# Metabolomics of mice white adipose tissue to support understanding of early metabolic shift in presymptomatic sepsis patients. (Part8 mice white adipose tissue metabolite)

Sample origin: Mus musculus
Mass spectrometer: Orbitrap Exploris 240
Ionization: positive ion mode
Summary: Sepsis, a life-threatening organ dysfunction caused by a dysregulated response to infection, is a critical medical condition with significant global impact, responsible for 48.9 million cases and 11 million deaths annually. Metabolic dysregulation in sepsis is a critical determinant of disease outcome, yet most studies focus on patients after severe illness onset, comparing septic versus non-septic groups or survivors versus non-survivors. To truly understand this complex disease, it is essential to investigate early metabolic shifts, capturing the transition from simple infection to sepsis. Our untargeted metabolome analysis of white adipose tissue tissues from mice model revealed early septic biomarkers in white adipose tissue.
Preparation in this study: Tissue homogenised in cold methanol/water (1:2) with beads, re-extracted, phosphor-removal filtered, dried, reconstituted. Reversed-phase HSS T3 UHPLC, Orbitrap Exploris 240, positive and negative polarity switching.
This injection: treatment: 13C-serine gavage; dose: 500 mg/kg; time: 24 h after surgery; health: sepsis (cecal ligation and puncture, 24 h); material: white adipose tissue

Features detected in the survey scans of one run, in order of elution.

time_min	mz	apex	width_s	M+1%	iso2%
5.69	359.240	9.2e5	3	-	-
5.69	401.287	6.3e5	3	-	-
5.69	241.116	6.2e5	3	-	-
5.69	292.133	5.2e5	3	-	-
5.69	324.155	4.4e5	3	-	-
5.69	389.251	4.1e5	3	-	-
5.69	787.789	4.0e5	3	-	-
5.69	274.176	3.9e5	3	-	-
5.69	132.102	3.5e5	7	-	-
5.69	173.128	3.2e5	3	-	-
5.69	201.123	2.8e5	5	-	-
5.69	514.262	2.3e5	3	-	-
5.69	362.192	2.3e5	3	-	-
5.69	459.293	2.2e5	3	-	-
5.69	189.123	2.2e5	3	-	-
5.69	675.393	2.1e5	3	-	-
5.69	432.282	2.1e5	5	-	-
5.69	382.245	2.0e5	3	-	-
5.69	520.307	1.9e5	3	116	-
5.69	357.213	1.9e5	3	-	-
5.69	787.622	1.8e5	3	138	-
5.69	185.128	1.7e5	4	-	-
5.69	675.535	1.6e5	3	-	-
5.70	418.907	9.4e5	3	61	-
5.70	395.561	5.5e5	3	54	-
5.70	347.680	4.2e5	3	57	-
5.70	627.857	3.7e5	3	-	-
5.70	494.746	3.5e5	3	-	-
5.70	377.146	3.2e5	3	-	-
5.70	766.760	3.2e5	3	135	-
5.70	345.213	2.7e5	3	-	-
5.70	402.235	2.6e5	3	-	-
5.70	575.321	2.5e5	3	76	-
5.70	575.572	2.3e5	3	-	-
5.70	694.352	2.3e5	4	-	-
5.70	331.198	2.2e5	3	-	-
5.70	578.308	2.1e5	3	-	-
5.70	137.046	2.0e5	9	-	-
5.71	437.251	1.2e6	3	27	-
5.71	402.271	3.9e5	3	-	-
5.71	418.266	1.9e5	4	-	-
5.71	720.748	1.9e5	3	-	-
5.71	422.730	1.8e5	3	-	-
5.71	531.524	1.8e5	3	-	-
5.73	233.150	9.4e5	3	-	-
5.73	379.234	4.0e5	2	-	-
5.73	664.154	3.7e5	3	-	-
5.73	532.145	3.3e5	2	-	-
5.73	336.232	2.8e5	2	-	-
5.73	334.198	2.7e5	3	-	-
5.73	663.903	2.5e5	3	100	-
5.73	306.197	2.2e5	3	-	-
5.73	531.323	2.0e5	3	-	-
5.73	512.265	1.9e5	3	-	-
5.73	817.405	1.8e5	3	48	-
5.74	268.127	8.4e5	3	-	-
5.74	229.118	7.5e5	3	-	-
5.74	321.882	7.1e5	3	54	-
5.74	330.203	5.0e5	3	-	-
5.74	72.081	4.3e5	3	-	-
5.74	228.134	3.3e5	3	-	-
5.74	225.121	2.9e5	3	-	-
5.74	523.760	2.6e5	3	-	-
5.74	382.161	2.1e5	3	-	-
5.74	576.302	2.1e5	3	91	-
5.74	212.092	1.8e5	3	-	-
5.74	482.320	1.8e5	3	-	-
5.74	444.241	1.8e5	4	-	-
5.75	256.850	9.6e5	3	49	-
5.75	641.350	4.1e5	3	123	-
5.75	340.198	3.9e5	3	-	-
5.75	363.170	3.3e5	3	-	-
5.75	317.182	2.5e5	3	-	-
5.75	505.226	1.9e5	3	-	-
5.75	343.531	1.9e5	3	-	-
5.76	380.193	1.6e6	3	37	-
5.76	373.281	1.1e6	3	19	-
5.76	558.325	6.7e5	3	-	-
5.76	647.837	5.4e5	3	61	-
5.76	293.191	3.7e5	3	-	-
5.76	585.375	3.5e5	3	-	-
5.76	300.202	2.9e5	3	-	-
5.76	799.660	2.7e5	4	-	-
5.76	345.250	2.5e5	3	-	-
5.76	615.284	2.3e5	3	-	-
5.76	432.226	1.7e5	3	-	-
5.76	799.459	1.6e5	5	-	-
5.76	401.743	1.6e5	3	-	-
5.77	494.265	1.0e6	4	50	-
5.77	505.256	4.7e5	3	46	-
5.77	456.294	3.7e5	3	-	-
5.77	799.859	3.5e5	4	-	-
5.77	800.060	2.5e5	3	-	-
5.77	300.689	2.0e5	3	-	-
5.77	800.259	1.9e5	3	-	-
5.78	528.995	9.7e5	3	81	-
5.78	261.145	8.9e5	3	-	-
5.78	401.287	3.4e5	2	-	-
5.78	792.989	2.3e5	3	79	-
5.78	279.134	1.9e5	5	-	-
5.79	90.055	8.9e5	3	-	-
5.79	282.143	8.5e5	3	-	-
5.79	499.984	5.8e5	3	58	-
5.79	288.192	4.9e5	5	-	-
5.79	360.213	4.7e5	3	14	-
5.79	258.074	4.5e5	3	-	-
5.79	184.097	4.4e5	3	-	-
5.79	423.224	4.3e5	3	-	-
5.79	415.737	4.2e5	3	-	-
5.79	598.308	4.0e5	3	60	-
5.79	292.132	3.9e5	3	-	-
5.79	665.028	3.8e5	3	96	-
5.79	351.166	3.2e5	3	-	-
5.79	721.865	2.4e5	3	59	-
5.79	393.225	2.4e5	5	-	-
5.79	290.171	2.3e5	3	-	-
5.79	749.472	2.3e5	3	-	-
5.79	569.640	2.1e5	3	-	-
5.79	104.963	2.0e5	156	-	-
5.79	573.781	1.9e5	3	-	-
5.79	147.076	1.6e5	4	-	-
5.79	446.272	1.6e5	3	-	-
5.80	202.107	1.4e6	3	-	-
5.80	120.081	7.7e5	6	-	-
5.80	401.240	6.3e5	3	19	-
5.80	269.159	4.7e5	5	-	-
5.80	240.079	4.5e5	3	-	-
5.80	591.300	4.5e5	3	68	-
5.80	476.290	4.4e5	3	-	-
5.80	333.156	3.8e5	3	-	-
5.80	352.187	3.2e5	3	-	-
5.80	259.105	2.7e5	3	-	-
5.80	382.197	2.5e5	4	-	-
5.80	688.309	2.3e5	3	-	-
5.80	320.127	2.2e5	3	-	-
5.80	265.196	2.0e5	4	-	-
5.80	657.877	1.9e5	3	-	-
5.80	430.302	1.8e5	3	-	-
5.80	395.191	1.6e5	3	-	-
5.80	706.401	1.6e5	2	-	-
5.82	379.198	1.5e6	3	-	-
5.82	517.275	1.2e6	3	60	-
5.82	459.256	4.7e5	3	56	-
5.82	393.253	3.6e5	3	-	-
5.82	309.156	2.9e5	3	-	-
5.82	384.115	2.6e5	2	-	-
5.82	542.337	2.1e5	3	-	-
5.82	331.198	1.8e5	5	-	-
5.82	344.182	1.6e5	3	-	-
5.83	179.070	1.4e6	3	-	-
5.83	206.139	1.3e6	3	-	-
5.83	265.122	8.1e5	3	-	-
5.83	136.076	4.5e5	3	-	-
5.83	104.053	3.6e5	3	-	-
5.83	137.060	2.7e5	3	-	-
5.83	526.262	2.3e5	3	-	-
5.83	467.348	2.1e5	3	-	-
5.83	350.173	1.8e5	3	-	-
5.83	271.109	1.6e5	3	-	-
5.84	568.834	1.4e6	3	76	-
5.84	221.170	1.3e6	3	27	-
5.84	758.109	9.5e5	3	117	-
5.84	404.193	5.6e5	3	-	-
5.84	316.170	3.6e5	3	-	-
5.84	569.585	3.5e5	3	-	-
5.84	297.145	3.5e5	3	-	-
5.84	419.240	2.6e5	3	-	-
5.84	613.059	2.4e5	3	78	-
5.84	211.105	2.4e5	3	-	-
5.84	441.333	2.1e5	3	-	-
5.84	530.300	1.9e5	3	-	-
5.84	171.113	1.6e5	3	-	-
5.85	247.129	7.3e5	3	-	-
5.85	540.630	5.0e5	3	107	-
5.85	143.118	4.9e5	3	-	-
5.85	379.542	3.0e5	3	-	-
5.85	391.697	2.2e5	3	35	-
5.86	568.809	1.1e6	3	58	-
5.86	345.213	9.6e5	3	-	-
5.86	373.256	4.9e5	3	-	-
5.86	501.272	4.7e5	3	45	-
5.86	367.195	2.5e5	3	-	-
5.86	245.090	2.5e5	3	-	-
5.86	391.200	2.1e5	3	37	-
5.86	300.155	2.0e5	3	-	-
5.86	402.235	2.0e5	6	-	-
5.86	432.282	1.9e5	3	-	-
5.86	406.259	1.9e5	2	-	-
5.87	401.287	1.0e6	3	-	-
5.87	157.133	8.9e5	3	-	-
5.87	405.271	7.3e5	3	-	-
5.87	320.164	5.9e5	3	-	-
5.87	185.128	4.2e5	3	-	-
5.87	416.287	2.9e5	3	-	-
5.87	274.176	2.8e5	7	-	-
5.87	773.908	2.2e5	3	72	-
5.87	624.305	1.9e5	4	53	-
5.87	303.064	1.7e5	3	-	-
5.87	831.859	1.6e5	3	-	-
5.88	235.111	1.4e6	3	-	-
5.88	115.039	1.2e6	3	-	-
5.88	389.701	5.0e5	3	37	-
5.88	145.086	4.5e5	3	-	-
5.88	564.310	2.9e5	3	84	-
5.88	127.075	2.2e5	4	-	-
5.88	729.762	1.9e5	3	145	-
5.88	729.986	1.8e5	3	-	-
5.88	494.225	1.8e5	3	-	-
5.88	87.044	1.7e5	4	-	-
5.88	729.873	1.6e5	5	-	-
5.88	83.085	1.6e5	3	-	-
5.88	400.225	1.6e5	2	-	-
5.89	256.850	1.3e6	3	44	-
5.89	255.132	1.0e6	3	-	-
5.89	300.217	8.8e5	3	-	-
5.89	609.643	8.6e5	3	100	-
5.89	659.823	8.0e5	4	67	-
5.89	306.145	5.1e5	3	-	-
5.89	533.275	4.7e5	3	-	-
5.89	312.192	4.6e5	3	-	-
5.89	644.351	4.3e5	3	-	-
5.89	329.206	4.1e5	3	-	-
5.89	483.515	3.8e5	3	-	-
5.89	483.265	3.7e5	3	67	-
5.89	502.299	3.5e5	3	-	-
5.89	215.139	3.5e5	3	-	-
5.89	447.210	3.5e5	3	-	-
5.89	436.743	3.4e5	4	-	-
5.89	436.782	2.7e5	3	-	-
5.89	290.171	2.6e5	3	-	-
5.89	644.686	2.2e5	3	-	-
5.89	343.198	2.1e5	3	-	-
5.89	524.956	1.8e5	3	72	-
5.89	304.175	1.6e5	26	-	-
5.90	556.346	5.1e5	3	-	-
5.90	364.720	4.7e5	3	45	-
5.90	135.102	2.5e5	3	-	-
5.90	279.101	2.2e5	3	-	-
5.90	150.058	2.0e5	3	-	-
5.90	409.735	1.9e5	3	-	-
5.90	117.091	1.7e5	3	-	-
5.92	253.128	1.3e6	3	-	-
5.92	792.249	5.8e5	3	-	-
5.92	660.209	5.4e5	3	69	-
5.92	792.048	4.9e5	3	-	-
5.92	407.265	4.4e5	3	-	-
5.92	595.301	4.4e5	3	64	-
5.92	528.788	3.7e5	3	56	-
5.92	792.450	3.4e5	3	-	-
5.92	791.847	3.2e5	3	-	-
5.92	269.160	3.1e5	3	-	-
5.92	320.124	2.7e5	2	-	-
5.92	660.042	2.3e5	3	-	-
5.92	660.710	2.3e5	4	-	-
5.92	792.650	2.3e5	3	-	-
5.92	304.187	2.2e5	4	-	-
5.92	331.198	2.0e5	6	-	-
5.93	422.240	7.8e5	3	-	-
5.93	308.197	5.8e5	3	-	-
5.93	660.376	4.8e5	3	-	-
5.93	531.273	3.5e5	3	-	-
5.93	651.408	3.0e5	3	68	-
5.93	270.155	2.9e5	3	-	-
5.93	474.268	2.8e5	3	-	-
5.93	363.711	1.7e5	5	-	-
5.94	293.191	1.2e6	3	-	-
5.94	345.145	8.0e5	3	-	-
5.94	585.375	6.7e5	3	-	-
5.94	113.060	6.6e5	5	-	-
5.94	279.198	6.2e5	3	-	-
5.94	85.065	6.0e5	3	-	-
5.94	258.170	5.8e5	3	-	-
5.94	569.791	5.0e5	3	51	-
5.94	276.181	5.0e5	3	-	-
5.94	536.246	4.7e5	3	-	-
5.94	444.275	4.2e5	2	-	-
5.94	159.102	3.2e5	3	-	-
5.94	300.191	2.2e5	3	-	-
5.94	475.770	1.9e5	3	-	-
5.94	469.223	1.6e5	3	-	-
5.95	313.122	1.5e6	4	14	-
5.95	344.211	9.3e5	3	-	-
5.95	490.768	4.2e5	3	58	-
5.95	440.256	3.6e5	3	-	-
5.95	519.269	3.5e5	2	-	-
5.95	605.342	2.9e5	3	-	-
5.95	95.060	2.5e5	4	-	-
5.95	511.270	2.1e5	3	-	-
5.96	199.144	8.1e5	3	-	-
5.96	310.174	6.6e5	3	-	-
5.96	388.219	6.2e5	3	-	-
5.96	755.077	6.1e5	3	126	-
5.96	253.152	5.4e5	3	-	-
5.96	373.281	5.3e5	5	-	-
5.96	530.716	4.8e5	3	-	-
5.96	566.560	4.7e5	3	75	-
5.96	566.810	4.7e5	3	-	-
5.96	419.761	3.8e5	3	-	-
5.96	530.516	3.7e5	3	-	-
5.96	530.917	3.5e5	3	-	-
5.96	666.648	3.2e5	3	-	-
5.96	666.898	2.8e5	3	-	-
5.96	389.204	2.8e5	5	-	-
5.96	442.748	2.1e5	3	-	-
5.96	666.396	1.9e5	3	-	-
5.96	614.807	1.8e5	3	66	-
5.97	250.093	1.4e6	3	-	-
5.97	663.143	7.8e5	3	50	-
5.97	436.217	7.8e5	3	-	-
5.97	361.198	7.7e5	3	-	-
5.97	526.362	6.9e5	3	61	-
5.97	662.892	5.8e5	3	123	-
5.97	548.767	5.4e5	3	-	-
5.97	717.876	5.2e5	3	44	-
5.97	735.056	4.4e5	3	115	-
5.97	201.110	4.0e5	3	-	-
5.97	471.256	3.1e5	3	-	-
5.97	717.626	2.9e5	3	121	-
5.97	551.795	2.6e5	3	-	-
5.97	551.544	2.6e5	3	106	-
5.97	344.228	2.6e5	3	-	-
5.97	691.391	2.5e5	3	-	-
5.97	338.698	2.5e5	4	-	-
5.97	495.267	2.5e5	3	-	-
5.97	606.326	2.4e5	4	122	-
5.97	801.453	2.3e5	3	-	-
5.97	801.018	1.7e5	3	-	-
5.97	533.519	1.7e5	4	-	-
5.97	829.270	1.7e5	3	-	-
5.97	742.397	1.6e5	6	-	-
5.97	416.214	1.6e5	3	-	-
5.98	283.126	7.8e5	3	-	-
5.98	336.203	7.1e5	3	-	-
5.98	831.421	5.8e5	4	40	-
5.98	436.782	4.8e5	3	-	-
5.98	165.112	4.0e5	3	-	-
5.98	473.572	3.6e5	3	82	-
5.98	537.266	3.6e5	3	-	-
5.98	709.855	3.1e5	3	57	-
5.98	197.128	2.8e5	3	-	-
5.98	853.404	2.0e5	3	-	-
5.98	572.339	2.0e5	3	-	-
5.98	610.820	1.8e5	3	-	-
5.98	691.226	1.6e5	5	115	-
5.99	648.831	6.0e5	3	59	-
5.99	670.900	6.0e5	3	-	-
5.99	503.830	5.8e5	3	-	-
5.99	670.775	4.8e5	3	44	-
5.99	787.955	3.5e5	3	-	-
5.99	443.790	3.5e5	3	79	-
5.99	766.885	3.2e5	3	-	-
5.99	332.218	2.9e5	3	-	-
5.99	488.265	2.8e5	3	-	-
5.99	643.362	2.6e5	3	-	-
5.99	360.213	2.4e5	7	-	-
5.99	517.305	2.2e5	3	-	-
5.99	401.287	2.2e5	4	-	-
5.99	516.305	1.8e5	3	-	-
5.99	609.120	1.7e5	3	-	-
6.01	233.149	1.6e6	3	15	-
6.01	261.131	1.1e6	3	-	-
6.01	225.121	9.4e5	3	-	-
6.01	89.060	9.2e5	3	-	-
6.01	462.238	8.3e5	3	-	-
6.01	870.426	7.0e5	3	99	-
6.01	177.112	6.4e5	3	-	-
6.01	434.780	5.4e5	3	-	-
6.01	381.225	5.1e5	3	-	-
6.01	766.456	4.9e5	3	-	-
6.01	766.742	4.4e5	3	-	-
6.01	787.789	4.3e5	3	-	-
6.01	671.151	4.0e5	3	-	-
6.01	766.598	3.9e5	4	-	-
6.01	766.313	3.6e5	3	-	-
6.01	671.025	3.6e5	3	-	-
6.01	576.020	3.6e5	2	70	-
6.01	507.268	3.0e5	3	-	-
6.01	658.341	2.7e5	3	-	-
6.01	611.671	2.1e5	3	-	-
6.01	437.222	2.1e5	5	-	-
6.01	691.372	1.6e5	3	-	-
6.02	267.134	9.5e5	3	-	-
6.02	269.095	7.8e5	3	-	-
6.02	685.616	7.3e5	3	-	-
6.02	685.366	6.5e5	3	85	-
6.02	476.624	6.3e5	3	82	-
6.02	714.433	5.8e5	3	76	-
6.02	251.106	5.3e5	3	-	-
6.02	620.321	4.4e5	3	-	-
6.02	229.118	4.2e5	3	-	-
6.02	362.759	4.1e5	2	-	-
6.02	306.148	3.9e5	3	-	-
6.02	269.110	3.8e5	3	-	-
6.02	274.212	3.8e5	3	-	-
6.02	359.229	3.4e5	3	-	-
6.02	458.751	2.5e5	3	-	-
6.02	494.225	2.3e5	3	-	-
6.02	824.272	2.2e5	3	-	-
6.02	675.535	1.9e5	3	-	-
6.02	611.000	1.9e5	3	-	-
